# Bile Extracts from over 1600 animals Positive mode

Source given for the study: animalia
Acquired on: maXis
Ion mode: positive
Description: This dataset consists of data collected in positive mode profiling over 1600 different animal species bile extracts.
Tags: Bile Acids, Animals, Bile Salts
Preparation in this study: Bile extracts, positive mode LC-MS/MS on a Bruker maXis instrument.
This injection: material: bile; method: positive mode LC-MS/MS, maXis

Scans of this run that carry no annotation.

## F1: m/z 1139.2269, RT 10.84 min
Mass;RA
1139.2272;999
1137.2384;516
802.5388;168
355.0584;112
226.9492;109
1137.1222;106
829.5579;87
828.5543;86
299.0593;80
828.5175;74
803.5364;70
359.0273;58
828.5961;57
804.5391;53
803.4502;48
743.4540;47
430.0714;45
640.0865;42
239.0768;39
645.4951;38
491.0399;38
184.0593;35
743.5034;35
798.6215;35
769.4733;34
868.6556;33
655.0871;32
673.3697;32
223.0603;31
432.0673;31
167.0585;31
219.0615;31
286.0067;31
813.5473;31
418.0270;30
491.9234;30

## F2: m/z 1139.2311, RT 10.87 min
Mass;RA
1139.2344;999
1137.2358;797
802.5316;95
828.5656;91
1077.2650;66
355.0656;53
167.0523;50
1079.2704;45
541.0930;44
356.0727;40
361.0149;38
1080.2668;37
1136.9745;36
1136.9174;35
299.0644;35
477.0135;33
615.1296;32
371.0776;31
803.5363;30
431.0666;29
581.1024;29
1078.0602;28
582.1063;28
802.4766;28
415.0367;27
372.0993;25
429.0839;25
302.0607;24
743.4313;24
1078.2855;23
638.0920;23
239.0833;23
300.0700;22
507.1074;22
565.0633;21
373.1068;21

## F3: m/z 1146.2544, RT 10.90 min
Mass;RA
541.1189;999
542.1214;524
1078.2644;501
1079.2689;470
1077.2637;446
615.1377;343
543.1158;320
1080.2584;293
581.1135;272
467.1014;227
616.1412;203
582.1086;196
1081.2714;153
507.0847;134
617.1356;125
655.1318;114
583.1136;93
468.0949;92
656.1334;88
544.1140;87
618.1358;71
469.0928;70
1143.2158;62
1142.2383;62
657.1309;62
689.1588;61
433.0750;54
584.1107;52
508.0870;49
1077.1306;45
542.0087;44
1082.2250;43
359.0441;42
1082.2751;41
691.1560;38
1141.2261;35

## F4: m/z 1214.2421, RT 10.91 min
Mass;RA
1078.2731;999
1079.2714;741
1077.2621;713
1080.2620;501
1081.2595;227
541.1161;159
542.1075;101
1082.2712;100
1078.0878;78
615.1381;64
1214.2557;62
543.1147;61
1081.1688;56
582.1074;54
656.1257;53
616.1547;51
1079.0847;50
581.1161;48
1077.0232;44
467.0984;39
543.0841;37
1081.0555;35
1102.2697;34
1078.0364;34
1083.2832;33
1078.9751;32
828.5623;32
829.5341;31
1080.0131;31
1080.0835;30
617.1394;28
583.0967;26
802.5408;26
828.5049;26
804.5438;25
160.1316;25

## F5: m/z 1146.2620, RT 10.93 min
Mass;RA
541.1177;999
1078.2698;545
581.1119;472
542.1201;461
1079.2747;457
1077.2716;400
615.1379;368
543.1208;305
616.1371;280
1080.2684;241
467.1011;240
582.1136;181
583.1116;163
1081.2747;162
617.1294;151
656.1366;144
655.1306;143
507.0924;134
544.1109;128
468.1007;119
469.1032;86
1142.2191;76
433.0743;75
689.1536;68
508.0984;68
657.1367;63
1143.2118;61
618.1437;58
211.0188;56
1082.2678;53
1141.2362;52
690.1617;49
584.1117;48
658.1313;46
691.1510;46
543.0410;41

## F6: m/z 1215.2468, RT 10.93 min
Mass;RA
1078.2589;999
1079.2701;937
1077.2793;806
1080.2776;691
1081.2581;331
541.1201;201
1082.2845;160
1082.2339;152
581.1074;141
615.1522;134
802.5414;132
828.5574;129
542.1190;83
468.0927;77
617.1443;71
616.0712;65
1078.0105;65
582.1228;63
1213.2374;57
543.1310;55
1077.0701;55
1083.2400;54
1213.1700;53
543.0970;53
804.5412;53
769.4351;51
830.5987;51
657.1455;51
467.1141;50
519.0646;49
507.0588;48
830.5354;48
1081.1167;47
583.1521;46
616.1396;44
1084.2754;43

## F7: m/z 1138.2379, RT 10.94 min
Mass;RA
1138.2350;999
167.0556;95
356.0690;83
355.0739;77
357.0606;73
373.0997;73
239.0920;65
359.0268;64
223.0625;54
1078.2574;54
371.1054;53
299.0610;47
580.1060;47
301.0630;47
355.0389;46
1077.2777;45
489.0424;42
828.5386;40
1079.2627;40
1078.1941;40
431.0789;39
416.0530;39
374.0909;36
429.0640;36
240.0897;33
475.0246;33
802.4968;33
372.1038;32
415.0396;32
490.0585;31
1080.2411;31
802.5331;30
417.0493;29
474.9615;29
504.1059;28
149.0450;27

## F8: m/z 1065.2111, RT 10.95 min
Mass;RA
1065.2188;999
1063.2072;639
167.0574;109
828.5220;83
355.0696;82
769.4691;82
373.0647;76
829.5793;70
1063.0065;68
802.5580;65
769.4413;65
226.9481;63
270.9908;63
299.0582;59
828.3623;58
430.9142;57
828.5797;55
829.5051;55
429.1000;50
254.7978;45
796.5446;45
850.6732;45
770.5063;44
341.2894;44
802.4990;44

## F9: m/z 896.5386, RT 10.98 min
Mass;RA
645.4802;999
828.5508;982
769.4789;784
829.5530;506
646.4786;463
146.9797;387
770.4771;302
830.5562;168
623.5090;145
647.4830;125
769.3812;111
828.4128;95
771.4926;81
513.2351;66
828.3502;62
646.3782;58
95.0904;55
829.4059;53
893.7256;51
829.3094;47
894.7618;44
624.5071;43
645.2997;43
147.9892;40
135.0074;39
441.2313;39
769.2900;37
623.4047;35
478.3328;33
572.3197;33
893.6008;33
164.9946;33
625.5087;32
828.2674;32
892.6923;32
831.5627;32

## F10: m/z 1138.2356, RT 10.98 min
Mass;RA
1138.2247;999
355.0702;192
429.0909;102
359.0278;97
373.0798;81
802.5060;70
299.0607;65
239.0943;64
167.0628;63
300.0653;62
301.0584;58
828.5536;58
223.0620;56
357.0645;53
802.4176;53
226.9470;52
420.9952;48
1136.1923;48
225.0631;46
563.0239;46
829.5413;46
356.0685;45
770.4849;45
828.4520;43
565.0626;42
168.0553;40
371.1138;39
491.0630;39
360.0255;39
803.5260;38
240.0931;37
300.0401;37
645.5012;37
870.5211;37
637.0939;36
802.5563;35

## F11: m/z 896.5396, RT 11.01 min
Mass;RA
828.5565;999
645.4848;852
769.4770;813
829.5554;465
146.9802;384
770.4861;380
646.4829;362
645.4302;270
830.5675;148
647.4983;90
771.4869;89
623.5122;80
831.5875;58
164.9943;52
647.4474;51
184.0694;48
645.2885;46
893.7136;46
226.9484;44
624.5031;44
513.2313;43
894.7535;42
829.3337;39
623.4441;38
892.7372;36
828.3469;35
893.7623;33
772.4822;28
831.5359;28
123.1200;27
829.3895;27
770.3355;25
894.6819;25
441.2467;25
298.1700;24
625.5002;24

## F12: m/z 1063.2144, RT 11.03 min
Mass;RA
1063.2175;999
299.0624;175
226.9504;96
167.0505;86
416.0376;86
829.5692;81
239.0926;74
359.0307;73
828.5585;73
356.0699;70
357.0523;63
371.1005;63
563.0763;63
373.0725;58
802.5551;55
790.5358;53
855.6012;51
829.5084;50
295.1001;49
355.0742;48
225.0411;42
301.0533;42
224.0212;41
224.0650;41
460.9537;41
551.0480;41
769.4908;41
299.0045;40
240.0948;39
158.9670;38
582.1119;38
297.0793;38
298.0811;38
489.0341;37
494.0154;37
360.0130;36

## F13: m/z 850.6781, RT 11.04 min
Mass;RA
850.6808;999
671.5036;274
784.4850;183
146.9797;145
795.4839;101
158.9615;94
671.4453;82
226.9520;79
785.4944;72
645.5437;68
784.4344;62
785.4484;56
100.1112;56
848.7897;51
649.5079;47
779.5421;47
789.5074;44
672.4960;43
665.5146;42
239.0889;39
167.0550;39
430.0848;36
167.9836;36
433.0471;36
791.5157;36
240.0969;35
357.0656;33
595.4631;33
645.4509;33
355.0856;32
341.2316;32
672.4363;31
529.3575;29
719.4542;29
723.5178;29
666.5229;28

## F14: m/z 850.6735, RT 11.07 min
Mass;RA
850.6733;999
671.4940;290
299.0585;261
146.9784;187
184.0772;186
784.4085;173
795.4903;169
223.0598;165
784.4841;159
785.5057;136
672.5111;129
158.9635;119
415.0334;111
239.0909;109
666.5130;108
789.5029;104
226.9554;103
795.4545;94
355.0665;88
596.4697;82
418.9977;80
790.5101;80
416.0369;79
778.5565;77
785.4601;72
300.0673;71
575.4387;71
596.4302;67
848.6060;65
665.4824;64
779.4774;63
105.0696;62
574.4830;59
649.4935;58
418.9628;58
671.4028;58

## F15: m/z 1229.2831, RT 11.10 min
Mass;RA
1229.2817;999
1227.2815;696
828.5425;405
829.5571;201
645.4925;140
804.5388;104
769.4965;103
778.5359;88
805.5645;88
770.4858;87
770.4248;86
355.0640;84
371.0968;84
184.0714;83
226.9285;80
802.5286;78
778.5114;77
356.0754;76
430.0811;68
226.9517;66
770.5302;52
806.5272;50
828.3201;50
1227.0399;50
805.4525;48
828.4190;48
746.4479;48
830.5364;48
431.1006;47
373.0988;46

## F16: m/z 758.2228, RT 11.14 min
Mass;RA
299.0610;999
359.0271;593
167.0571;490
239.0953;449
184.0733;315
415.0380;312
225.0426;279
355.0701;244
300.0588;242
429.0876;197
360.0300;171
301.0602;148
344.9794;135
503.1140;125
281.0500;114
416.0379;108
240.0934;102
356.0724;90
361.0239;87
168.0558;78
430.0862;69
241.0912;69
504.1083;68
357.0620;65
149.0446;63
221.0835;61
431.0918;58
417.0348;55
285.0091;54
341.0116;54
223.0604;49
226.0441;46
505.0990;39
295.0957;38
373.0813;37
283.0446;34

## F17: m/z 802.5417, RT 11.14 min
Mass;RA
184.0736;999
146.9823;414
621.4833;283
619.4678;204
745.4827;146
622.4850;119
743.4692;109
802.5444;101
620.4722;70
313.2739;57
746.4814;56
599.5068;50
744.4764;41
299.0571;34
597.4968;30
359.0192;26
598.5002;24
489.2364;24
623.4940;21

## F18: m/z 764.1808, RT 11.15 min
Mass;RA
764.1810;999
301.0604;199
299.0583;161
300.0645;151
239.0953;145
167.0565;134
225.0451;103
621.4882;101
360.0245;99
361.0227;95
357.0721;90
164.0067;87
184.0677;85
762.5018;76
241.0903;74
417.0428;73
355.0638;67
302.0612;64
415.0414;64
416.0379;59
431.0813;58
359.0271;54
168.0535;49
227.0452;48
362.0169;46
505.1046;46
622.4837;43
169.0523;42
303.0562;42
226.0440;41
313.2659;38
346.9712;38
287.0064;36
621.4167;36
432.0885;35
356.0714;34

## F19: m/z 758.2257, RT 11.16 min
Mass;RA
299.0599;999
239.0936;534
359.0260;534
167.0555;497
184.0736;378
225.0422;335
415.0331;281
300.0594;247
355.0642;227
360.0279;184
429.0862;177
503.1083;140
301.0598;130
344.9722;129
149.0451;128
416.0371;114
281.0516;111
240.0963;103
356.0729;100
285.0094;88
361.0294;87
168.0545;73
417.0241;69
430.0856;66
221.0868;61
504.1085;57
341.0179;54
357.0704;52
295.1019;44
241.0894;43
226.0432;41
303.0227;38
373.0813;38
418.9987;36
169.0541;36
431.0846;34

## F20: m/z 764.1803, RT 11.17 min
Mass;RA
764.1799;999
301.0585;308
300.0640;223
299.0593;222
164.0058;186
239.0942;158
225.0370;111
621.4911;107
302.0560;107
120.9674;98
184.0711;96
360.0220;96
359.0216;91
357.0660;90
622.4981;89
417.0343;82
167.0588;82
361.0312;66
719.4749;66
240.0935;61
431.0730;58
241.0885;57
358.9858;52
356.0701;51
362.0229;49
599.4991;49
168.0584;47
355.0717;47
418.0247;46
621.4374;46
169.0496;45
227.0399;44
361.9976;42
416.0299;41
432.0757;40
303.0588;39

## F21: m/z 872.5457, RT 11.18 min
Mass;RA
804.5573;999
146.9821;879
621.4871;719
745.4792;682
805.5423;567
619.4725;494
802.5373;350
746.4838;344
622.4843;271
599.5089;239
743.4667;217
620.4756;215
869.7263;171
870.7544;168
803.5521;154
803.5151;151
744.4668;144
806.5750;136
597.4811;125
802.4375;119
623.5001;94
869.6801;92
600.5108;86
489.2458;79
743.3215;79
743.3849;78
239.2252;75
803.6036;73
198.1005;68
619.3873;68
804.4116;63
869.8140;54
746.3951;54
313.2706;52
734.4413;52
264.0667;51

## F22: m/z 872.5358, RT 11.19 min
Mass;RA
804.5500;999
621.4839;998
146.9807;769
745.4745;522
805.5530;505
622.4896;453
802.5317;434
619.4630;386
746.4760;284
806.5612;244
743.4563;228
803.5242;199
805.5020;194
599.4999;154
870.7133;145
620.4722;127
746.4227;125
623.4722;100
744.4682;99
869.6979;89
226.9496;74
804.3556;70
622.3727;70
164.9882;68
622.4110;67
489.1970;63
619.4138;61
805.4034;61
487.2062;60
270.9596;58
747.4759;53
203.1843;52
621.3832;52
105.0537;51
598.4619;51
615.4910;48

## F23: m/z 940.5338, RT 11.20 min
Mass;RA
804.5544;999
745.4716;538
805.5565;531
146.9808;512
621.4823;448
802.5497;386
746.4860;292
622.4926;275
743.4554;177
803.5351;169
806.5305;162
619.4752;144
621.3915;115
804.4217;108
747.4744;98
489.2266;90
747.3817;82
164.9940;80
745.3860;78
599.4817;78
147.9855;72
744.4672;72
805.3834;72
597.4860;72
226.9486;69
805.4397;69
828.5421;67
621.3600;63
746.3877;61
620.4808;56
239.0701;54
355.0761;52
312.0891;51
221.0824;49
645.4469;47
373.0889;47

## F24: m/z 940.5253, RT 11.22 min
Mass;RA
804.5493;999
621.4838;893
745.4790;580
805.5555;507
802.5353;449
622.4871;409
146.9800;369
746.4731;337
619.4639;323
803.5286;219
743.4743;206
599.4861;130
806.5573;116
937.7635;99
622.4156;92
623.4940;85
620.4321;83
621.3932;82
936.7091;79
938.7270;78
620.4780;77
744.4760;76
743.3859;75
597.4887;73
489.2462;66
314.2686;62
441.1046;62
779.5418;59
937.6804;57
734.4687;57
747.4730;57
184.0733;54
828.5408;54
599.4179;51
875.5903;51
275.1939;49

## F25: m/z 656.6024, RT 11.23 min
Mass;RA
656.6050;999
624.5773;596
378.3424;246
625.5837;212
626.5817;132
627.5702;128
311.2901;94
654.5903;84
295.2969;81
336.9470;76
109.0898;69
376.3253;69
625.4897;60
626.4705;58
653.5516;55

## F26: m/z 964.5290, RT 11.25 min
Mass;RA
828.5526;999
829.5536;720
769.4665;650
645.4781;617
646.4839;423
146.9812;419
770.4698;324
226.9506;216
830.5685;206
623.5098;128
829.4307;124
647.4947;110
771.4689;105
770.4017;74
646.4006;73
830.4838;64
146.9560;64
829.2702;60
648.5027;55
646.3214;54
164.9893;53
828.3818;52
961.7629;51
769.3491;49
769.2970;45
624.4697;45
624.5118;42
513.2510;41
745.4541;41
572.3043;40
760.4613;40
830.3199;39
828.3212;38
647.4148;38
158.9613;37
805.5402;36

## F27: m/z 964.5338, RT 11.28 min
Mass;RA
828.5495;999
645.4828;719
769.4711;559
829.5632;510
146.9829;376
770.4877;275
646.4926;243
226.9516;186
830.5434;127
769.3818;120
645.3965;96
647.4921;93
158.9649;90
829.4669;79
828.3901;78
623.5114;72
831.5535;69
624.5095;65
829.3876;64
299.0618;61
645.3330;53
804.5422;52
830.4750;48
896.7354;44
513.2316;41
960.7197;41
824.5703;40
489.2230;35
807.5661;34
826.5493;33
441.1221;32
682.4846;31
294.9345;31
771.4177;31
805.4987;31
961.7567;31

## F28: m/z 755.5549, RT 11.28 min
Mass;RA
184.0726;999
299.0621;133
146.9848;120
184.0352;95
185.0784;69
687.5700;65
694.4565;55
167.0541;55
569.4410;53
752.5186;42
547.4652;35
239.0827;33
753.7154;29
355.0703;28
429.0851;28
752.7050;26
548.4492;25
415.0243;24
360.0340;23
286.0056;23
689.5613;22
225.0456;20
225.0260;20

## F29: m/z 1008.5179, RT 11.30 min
Mass;RA
804.5560;999
805.5577;735
621.4841;379
745.4677;288
802.5350;240
746.4887;223
146.9805;185
621.4460;151
746.4280;138
745.4081;127
806.5325;118
803.5492;115
743.4735;102
872.5573;90
622.4765;88
804.4428;86
619.4513;81
620.4354;73
828.6204;68
803.4735;67
802.3846;65
805.4299;63
748.4871;62
1005.8239;60
828.5598;60
802.4355;57
829.5501;55
1005.1703;53
806.4683;52
1004.2235;52
600.5281;46
747.4351;46
1006.2169;45
807.5698;44
542.1122;43
875.5158;40

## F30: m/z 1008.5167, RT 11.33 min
Mass;RA
804.5537;999
805.5518;440
745.4804;320
146.9809;228
746.4831;221
621.4673;201
802.5186;160
622.4855;118
806.5588;113
803.5468;102
804.4269;102
619.4678;90
299.0622;89
745.3610;76
828.5502;69
620.4689;66
619.3859;59
599.5092;55
770.5010;54
746.4229;51
1006.2249;49
747.4937;49
467.1013;47
803.4969;46
872.5469;44
795.4818;42
313.2704;41
810.5417;40
158.9543;39
805.3853;39
356.0535;38
743.4632;38
805.4337;36
541.1275;36
622.4105;35
543.1102;34
